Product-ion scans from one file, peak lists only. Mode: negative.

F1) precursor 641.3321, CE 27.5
m/z	Rel. Int. %
59.0139	85
78.9592	52
132.1520	45
281.2495	100
341.1091	45
347.6741	50
465.1457	42
605.3557	81
641.3360	60

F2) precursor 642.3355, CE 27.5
m/z	Rel. Int. %
61.9884	100

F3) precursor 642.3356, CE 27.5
m/z	Rel. Int. %
61.9884	100

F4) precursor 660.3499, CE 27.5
m/z	Rel. Int. %
59.0139	100
141.0170	44
279.2337	4
504.3151	2

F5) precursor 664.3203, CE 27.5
m/z	Rel. Int. %
61.9884	100

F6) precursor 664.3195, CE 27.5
m/z	Rel. Int. %
61.9884	100

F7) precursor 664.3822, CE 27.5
m/z	Rel. Int. %
59.0139	100
141.0170	45
283.2646	4
508.3412	2

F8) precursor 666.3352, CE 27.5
m/z	Rel. Int. %
61.9884	100

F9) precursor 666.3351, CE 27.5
m/z	Rel. Int. %
61.9883	100

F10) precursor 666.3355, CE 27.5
m/z	Rel. Int. %
61.9884	100

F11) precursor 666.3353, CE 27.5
m/z	Rel. Int. %
61.9883	100

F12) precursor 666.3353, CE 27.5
m/z	Rel. Int. %
61.9883	100
280.2379	2

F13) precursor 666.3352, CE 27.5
m/z	Rel. Int. %
61.9884	100

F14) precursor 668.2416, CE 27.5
m/z	Rel. Int. %
61.9883	100

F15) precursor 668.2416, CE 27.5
m/z	Rel. Int. %
61.9884	100

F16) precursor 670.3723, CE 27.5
m/z	Rel. Int. %
61.9884	100

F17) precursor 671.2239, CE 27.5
m/z	Rel. Int. %
59.0138	37
79.9572	2
96.9600	94
147.0816	2
197.0458	2
225.1133	34
305.0703	100
306.0744	3

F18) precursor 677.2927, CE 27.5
m/z	Rel. Int. %
78.9590	59
96.9695	13
152.9959	56
241.0120	34
279.2331	76
315.0489	6
595.2898	100
596.2916	5

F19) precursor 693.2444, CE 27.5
m/z	Rel. Int. %
59.0139	34
96.9601	87
225.1135	33
305.0705	100
306.0735	2

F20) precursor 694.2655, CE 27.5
m/z	Rel. Int. %
83.0501	3
86.0247	3
90.9859	100
178.0180	32
251.1118	3
269.1219	5
400.1444	23

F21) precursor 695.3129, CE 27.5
m/z	Rel. Int. %
59.0139	100
78.9590	5
695.3126	23

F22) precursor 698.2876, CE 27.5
m/z	Rel. Int. %
59.0139	5
61.9884	100

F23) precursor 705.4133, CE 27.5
m/z	Rel. Int. %
61.9884	100

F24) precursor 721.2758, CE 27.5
m/z	Rel. Int. %
99.9258	7
116.9285	100

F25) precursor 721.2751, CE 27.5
m/z	Rel. Int. %
99.9258	7
116.9286	100

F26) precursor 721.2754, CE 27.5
m/z	Rel. Int. %
99.9258	7
116.9286	100
117.9286	2

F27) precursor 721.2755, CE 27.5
m/z	Rel. Int. %
99.9259	7
116.9286	100

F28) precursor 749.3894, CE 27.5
m/z	Rel. Int. %
78.9591	73
96.9700	17
116.9293	2
140.1035	2
152.9956	20
171.1027	81
194.9657	2
198.2425	3
223.0018	8
241.0122	35
259.0231	4
279.2330	69
297.0378	2
307.0966	5
469.1469	4
577.2810	3
749.3891	100

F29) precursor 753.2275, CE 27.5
m/z	Rel. Int. %
99.9258	12
116.9285	100
117.9287	2

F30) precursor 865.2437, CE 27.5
m/z	Rel. Int. %
133.0295	2
269.0457	100
270.0490	3

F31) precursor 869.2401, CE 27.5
m/z	Rel. Int. %
96.9601	85
225.1134	32
305.0703	100
306.0738	2

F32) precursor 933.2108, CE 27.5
m/z	Rel. Int. %
252.0431	2
253.0509	100
254.0542	4
269.0457	6

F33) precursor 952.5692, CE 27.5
m/z	Rel. Int. %
78.9590	58
96.9695	7
150.9799	2
152.9959	100
171.0063	3
433.2363	38

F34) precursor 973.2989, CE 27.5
m/z	Rel. Int. %
71.0138	4
73.0294	4
101.0244	4
113.0245	2
268.0379	7
269.0457	100
270.0488	2
311.0562	5

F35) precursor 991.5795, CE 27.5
m/z	Rel. Int. %
78.9590	24
140.0119	8
152.9959	2
196.0382	12
214.0482	3
277.2174	100
278.2212	4
474.2631	78
475.2682	3

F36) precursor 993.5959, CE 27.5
m/z	Rel. Int. %
78.9590	100
96.9696	9
152.9959	25
171.0064	29
402.2413	4
476.2788	78
477.2826	2

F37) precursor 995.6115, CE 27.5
m/z	Rel. Int. %
78.9591	19
140.0119	7
152.9957	2
196.0381	11
214.0491	2
279.2331	100
280.2362	3
476.2786	62
477.2820	2

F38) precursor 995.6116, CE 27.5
m/z	Rel. Int. %
78.9590	4
140.0118	2
214.0491	3
279.2331	100
280.2361	3
476.2788	39

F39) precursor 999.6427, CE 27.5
m/z	Rel. Int. %
78.9590	18
140.0118	6
196.0381	9
281.2487	100
282.2524	4
478.2943	58
479.2978	2

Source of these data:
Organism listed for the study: Glycine max
Acquired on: Q Exactive
Dataset: Reference metabolome of Glycine max, several tissues, redundant spectra removed
